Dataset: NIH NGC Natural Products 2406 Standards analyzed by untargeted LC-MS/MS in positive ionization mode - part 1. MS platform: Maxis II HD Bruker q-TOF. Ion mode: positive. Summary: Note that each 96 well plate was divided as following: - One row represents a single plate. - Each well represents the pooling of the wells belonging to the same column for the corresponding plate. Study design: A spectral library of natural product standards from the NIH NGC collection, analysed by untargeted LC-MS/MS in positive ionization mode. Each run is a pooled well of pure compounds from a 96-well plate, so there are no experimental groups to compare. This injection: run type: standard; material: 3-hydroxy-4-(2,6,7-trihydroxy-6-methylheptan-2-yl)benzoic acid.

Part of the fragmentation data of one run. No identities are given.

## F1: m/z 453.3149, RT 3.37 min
VS, above 50% of base peak | 192.1750, 453.3105
M, 5-20% | 105.0688, 407.3080
W, below 5% | 106.0706, 107.0467, 112.0775, 119.0616, 120.0777, 131.0473, 135.1157, 137.0601, 149.1172, 165.0138, 178.1295, 188.1440, 189.0301, 193.1742, 195.0337, 206.1922, 209.0647, 221.0440, 274.2178, 276.1163, 293.0478, 309.1557, 311.0513, 321.0761, 327.0951, 340.2233, 360.2268, 362.1623, 382.1338, 407.1447, 430.7603, 437.1458

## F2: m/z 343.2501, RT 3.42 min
VS, above 50% of base peak | 173.1164, 293.2124
S, 20-50% | 81.0692, 105.0701, 109.1009, 125.0947, 139.1094, 155.1065, 193.1225, 307.2249
M, 5-20% | 79.0538, 81.0321, 83.0848, 91.0495, 93.0702, 95.0487, 107.0499, 121.0635, 121.1022, 140.1199, 145.1007, 149.0975, 151.1129, 155.0663, 157.0981, 157.1216, 159.1170, 163.1130, 175.1135, 207.1386, 211.1338, 247.2145, 257.1816, 275.2029, 290.2245, 309.2076

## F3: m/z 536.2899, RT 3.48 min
VS, above 50% of base peak | 120.0834, 146.0608, 174.0527
S, 20-50% | 135.0783, 163.0894, 175.0865, 219.1510, 247.1438, 346.2137
M, 5-20% | 107.0835, 111.0833, 117.1017, 120.0461, 147.1167, 172.1033, 173.0938, 209.0314, 228.1265, 245.0876, 275.1129, 285.1722, 290.1514, 291.2539, 294.2463, 338.1530, 339.1555, 341.2479, 364.7357, 374.1478, 388.2924, 393.2674, 468.2252, 486.3007, 501.2911, 503.2520, 518.3631

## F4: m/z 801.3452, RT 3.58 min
VS, above 50% of base peak | 157.0764, 332.1407, 468.1914
S, 20-50% | 293.1291, 304.1430, 440.1974, 469.1944
M, 5-20% | 120.0821, 130.0643, 158.0820, 265.1061, 266.1152, 267.1236, 294.1301, 333.1438, 377.1434, 441.1914, 470.1994
W, below 5% | 144.0786, 234.0935, 241.0821, 256.1293, 258.1155, 262.1140, 266.0594, 268.1252, 278.0969, 305.1524, 306.2755, 334.1475, 339.1707, 382.1723, 418.1410, 439.9054, 704.5039

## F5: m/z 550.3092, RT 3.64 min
VS, above 50% of base peak | 346.2163
S, 20-50% | 147.0802, 217.1568
M, 5-20% | 109.0277, 119.0826, 127.0393, 159.0818, 161.0995, 215.1434, 229.1598, 234.0873, 236.1053, 248.1066, 262.1258, 346.1606, 347.2142, 550.3083
W, below 5% | 99.0446, 120.0864, 121.0614, 125.0567, 125.0968, 133.0644, 144.0831, 146.0724, 160.0786, 183.1752, 187.0599, 218.1617, 222.0909, 235.0971, 249.0774, 275.1130, 297.2035, 305.1653, 347.1671

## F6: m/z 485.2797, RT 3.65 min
VS, above 50% of base peak | 222.1107, 467.2637
S, 20-50% | 147.0804, 217.1590
M, 5-20% | 121.0643, 139.1096, 221.1061, 223.1130, 439.2661, 468.2675, 485.2779
W, below 5% | 95.0859, 119.0866, 131.0528, 133.0682, 135.0819, 140.1156, 151.0747, 161.0955, 175.1119, 233.1039, 308.1279, 411.2701, 440.2695

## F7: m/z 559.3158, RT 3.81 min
VS, above 50% of base peak | 559.3079
S, 20-50% | 81.0351, 97.0262, 99.0447, 109.0282, 121.0989, 127.0406, 149.1309, 313.2353, 353.2685
M, 5-20% | 81.0707, 87.0427, 95.0874, 97.1027, 121.0641, 123.0428, 125.0287, 135.1145, 147.0798, 161.0965, 171.1009, 189.1190, 209.1836, 213.0791, 218.1057, 218.1719, 227.1317, 229.1444, 245.1351, 246.1396, 255.0887, 326.2253, 432.9712, 442.2710, 458.3304, 521.1414

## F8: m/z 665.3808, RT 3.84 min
VS, above 50% of base peak | 109.0280, 127.0398
S, 20-50% | 83.0866, 97.0644, 107.0490, 110.0287, 115.0765, 169.0491, 187.0626, 332.1414, 429.2455, 525.3359
M, 5-20% | 81.0336, 107.0862, 121.0988, 128.0399, 135.1180, 147.0802, 157.0550, 157.0794, 183.1748, 184.1745, 259.2111, 293.2143, 304.1419, 321.2000, 324.2214, 324.2865, 338.2371, 345.2435, 353.2768, 369.2305, 412.2953, 430.2602, 501.3036, 527.3279

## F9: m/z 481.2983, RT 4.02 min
VS, above 50% of base peak | 147.0803, 217.1613
S, 20-50% | 119.0856, 133.0649, 135.0808, 151.0380, 165.0554, 203.0722, 215.1425, 257.1903, 259.1289, 379.2008
M, 5-20% | 81.0713, 93.0679, 105.0706, 107.0492, 109.1023, 121.0638, 145.1035, 148.0838, 156.1098, 159.0809, 161.0948, 177.0551, 188.1156, 191.0762, 201.1270, 226.0623, 264.0886, 277.1493, 361.1789, 365.1777, 377.2148, 445.2789, 446.2765, 463.2852

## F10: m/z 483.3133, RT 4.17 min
VS, above 50% of base peak | 177.0549, 261.1481, 381.2066, 447.2874
S, 20-50% | 179.0690, 191.0680, 262.1516, 279.1002, 349.1786, 363.1960
M, 5-20% | 91.0514, 105.0687, 117.0710, 121.0646, 135.0415, 161.0967, 165.0546, 205.0817, 217.1592, 223.0773, 227.0637, 237.0910, 251.0730, 252.0804, 265.0841, 293.1118, 321.1842, 337.1759, 364.1958, 367.1929, 382.2042, 391.2280, 399.2126, 400.2298, 448.2996, 465.3026

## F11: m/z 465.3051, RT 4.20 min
VS, above 50% of base peak | 133.0658, 175.1131, 217.1580, 381.2050
S, 20-50% | 147.0798, 159.0811, 161.0965, 165.0558, 173.0971, 363.1938, 367.1914
M, 5-20% | 105.0695, 107.0484, 119.0829, 121.0640, 133.1014, 134.0753, 145.0667, 146.0764, 149.0587, 151.0392, 162.0990, 175.0732, 187.1103, 201.1341, 205.0830, 215.1453, 218.1641, 241.8315, 257.1879, 261.1470, 337.1784, 349.1776, 350.1833, 447.2950, 465.2993

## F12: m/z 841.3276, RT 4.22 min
VS, above 50% of base peak | 365.1018, 421.1643
S, 20-50% | 347.0909, 422.1682
M, 5-20% | 348.0938, 366.1042
W, below 5% | 311.0522, 319.0978

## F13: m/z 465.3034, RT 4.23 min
VS, above 50% of base peak | 165.0536, 173.0984, 217.1596
S, 20-50% | 133.0665, 135.0811, 147.0763, 161.0893, 175.0737, 215.1555, 381.2132
M, 5-20% | 81.0703, 105.0696, 121.0616, 135.1183, 145.0629, 153.0512, 159.0794, 161.1366, 162.0991, 175.1091, 189.1302, 232.2093, 233.1707, 249.0991, 251.0618, 265.0916, 296.1087, 298.1098, 328.2701, 347.8258, 363.2069, 367.2093, 377.1056, 414.3207, 447.2933, 465.2999

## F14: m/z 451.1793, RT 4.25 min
VS, above 50% of base peak | 383.1121
S, 20-50% | 353.0647, 382.1039
M, 5-20% | 219.0299, 329.0649, 339.0842, 367.0763, 368.0924, 384.1175, 451.1752
W, below 5% | 135.0420, 206.0473, 219.0653, 233.0500, 237.0382, 249.0811, 252.0675, 311.0811, 328.0581, 340.0558, 340.0875, 349.0690, 350.0767, 351.0854, 352.0578, 354.0737, 365.1074

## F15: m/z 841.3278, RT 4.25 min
VS, above 50% of base peak | 365.1024, 421.1639
S, 20-50% | 347.0897
M, 5-20% | 348.0960, 366.1090, 422.1664
W, below 5% | 311.0454, 319.0984, 323.0898, 350.0755, 353.1080, 423.1693

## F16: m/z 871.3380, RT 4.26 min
VS, above 50% of base peak | 365.1017, 383.1105, 451.1752
S, 20-50% | 382.1011, 421.1678
M, 5-20% | 203.0322, 339.0741, 348.1153, 351.0841, 353.0638, 366.1127, 367.0928, 371.1909, 384.1110, 422.1718, 452.1814, 783.2502, 852.3846
W, below 5% | 84.0804, 159.1130, 161.0263, 208.1295, 219.0666, 309.0822, 317.0866, 330.2393, 335.1531, 337.0685, 343.2499, 372.3018, 407.1649, 435.1575, 491.3209, 500.3696, 531.3166, 853.2599

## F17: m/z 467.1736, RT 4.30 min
VS, above 50% of base peak | 137.0227, 231.0656, 285.1111, 327.1239, 411.1069, 435.1443
S, 20-50% | 181.0506, 189.0186, 249.0783, 269.0776, 287.0920, 299.1279, 343.1548, 379.0766, 467.1711
M, 5-20% | 109.0644, 135.0804, 167.0302, 189.0536, 207.0253, 213.0559, 232.0679, 243.0583, 245.0424, 247.0911, 255.0632, 275.0883, 287.1262, 288.0939, 299.0918, 328.1241, 351.0839, 393.0992, 407.1493, 412.1143, 436.1579

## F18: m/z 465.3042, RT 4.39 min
VS, above 50% of base peak | 177.0545, 179.0710, 261.1479, 447.2881
S, 20-50% | 133.0641, 135.0815, 147.0811, 165.0544, 191.0686, 205.0872, 217.1591, 252.0697, 265.0856, 363.1950, 381.2035
M, 5-20% | 105.0685, 107.0494, 119.0860, 121.0661, 132.0553, 161.0954, 175.1108, 180.0724, 187.0765, 237.0925, 243.1319, 251.0694, 251.1062, 253.0844, 261.0925, 262.1464, 279.1068, 293.1191, 337.1754, 349.1761, 448.2935

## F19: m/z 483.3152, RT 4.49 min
VS, above 50% of base peak | 177.0545, 179.0705, 261.1477
S, 20-50% | 165.0557, 205.0830, 237.0905, 265.0846, 279.0998, 349.1808, 363.1941, 381.2046, 447.2885
M, 5-20% | 105.0706, 107.0472, 121.0661, 133.0653, 135.0802, 147.0844, 149.0900, 161.0982, 163.0390, 178.0553, 191.0684, 192.0744, 223.0777, 239.0705, 251.0729, 251.1075, 261.0861, 262.1521, 292.1088, 307.1333, 324.2290, 399.2086, 448.2955, 465.3014

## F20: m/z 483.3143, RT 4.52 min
VS, above 50% of base peak | 179.0686, 261.1495
S, 20-50% | 121.0647, 161.0979, 165.0520, 205.0810, 363.1916, 447.2874
M, 5-20% | 103.0515, 105.0676, 133.0630, 141.0696, 141.9986, 165.1301, 177.0513, 177.0817, 182.1313, 191.0691, 195.0811, 196.0839, 203.1376, 248.0398, 265.0803, 266.0769, 279.1053, 289.1217, 295.1156, 305.1499, 306.1366, 321.1785, 349.1758, 350.1171, 364.1968, 381.2090, 382.2184, 399.2000

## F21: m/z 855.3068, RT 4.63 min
VS, above 50% of base peak | 393.1330, 797.2574
S, 20-50% | 161.0218, 231.0636, 729.1938, 730.1929, 741.1942, 783.2349, 784.2454, 798.2656
M, 5-20% | 189.0176, 189.0594, 207.0285, 249.0755, 353.1086, 365.0980, 377.1012, 394.1389, 421.1615, 437.1642, 447.1484, 503.2060, 511.1380, 512.1524, 575.1356, 631.1985, 723.1931, 724.1876, 737.2331, 738.2394, 742.1543, 742.1954, 743.2070, 779.2396, 837.2931, 855.3033

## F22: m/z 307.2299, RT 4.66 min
VS, above 50% of base peak | 151.1117
S, 20-50% | 307.2294
M, 5-20% | 79.0438, 79.0562, 86.0664, 91.0498, 93.0664, 95.0493, 105.0414, 120.0578, 121.0649, 128.0630, 129.0699, 133.1018, 137.1312, 145.0948, 147.0800, 152.1217, 161.0951, 163.1140, 165.1248, 191.1385, 229.2001

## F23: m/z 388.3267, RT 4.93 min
VS, above 50% of base peak | 79.0216, 310.3110
M, 5-20% | 83.0849, 86.0606, 88.0770, 97.0646, 97.1011, 111.0822, 111.1140, 153.1324, 164.1368, 177.1683, 275.2696, 293.2771, 311.3102
W, below 5% | 79.0928, 96.0874, 105.0333, 106.0357, 107.0823, 123.1122, 128.1074, 135.1138, 149.1353, 156.1337, 184.1739, 198.1752, 219.2069, 226.2145, 240.2404, 293.2354, 310.2636, 318.2062

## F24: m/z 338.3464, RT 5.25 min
VS, above 50% of base peak | 303.3094, 321.3168
S, 20-50% | 79.0499, 83.0848, 95.0852, 111.0805, 121.1021, 128.1068, 149.1331, 170.1548, 212.2023, 254.2491
M, 5-20% | 93.0709, 94.0725, 97.0656, 100.0771, 109.1011, 125.1004, 135.1181, 139.1104, 153.1283, 156.1389, 163.1460, 167.1409, 181.1608, 191.1810, 195.1747, 198.1824, 219.2084, 226.2156, 240.2371, 261.2585, 268.2624, 269.2685, 282.2791, 322.3183

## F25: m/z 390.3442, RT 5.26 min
VS, above 50% of base peak | 312.3289
M, 5-20% | 79.0223, 313.3408
W, below 5% | 83.0577, 83.0849, 149.0214, 149.0986, 293.0682, 313.3029

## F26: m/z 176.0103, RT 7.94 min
VS, above 50% of base peak | 95.0084, 104.0142
S, 20-50% | 86.0032, 116.0046
M, 5-20% | 96.0041, 97.0013, 100.9230, 102.9524, 106.9984, 108.9956, 113.9566, 116.9951, 125.0104, 146.0096
W, below 5% | 137.0034

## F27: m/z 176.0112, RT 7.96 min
VS, above 50% of base peak | 95.0087
S, 20-50% | 86.0038, 86.9958, 116.0053
M, 5-20% | 74.9734, 77.0014, 96.0082, 103.9996, 104.0127, 125.0086, 138.9833, 146.0057
W, below 5% | 102.9509, 105.0081
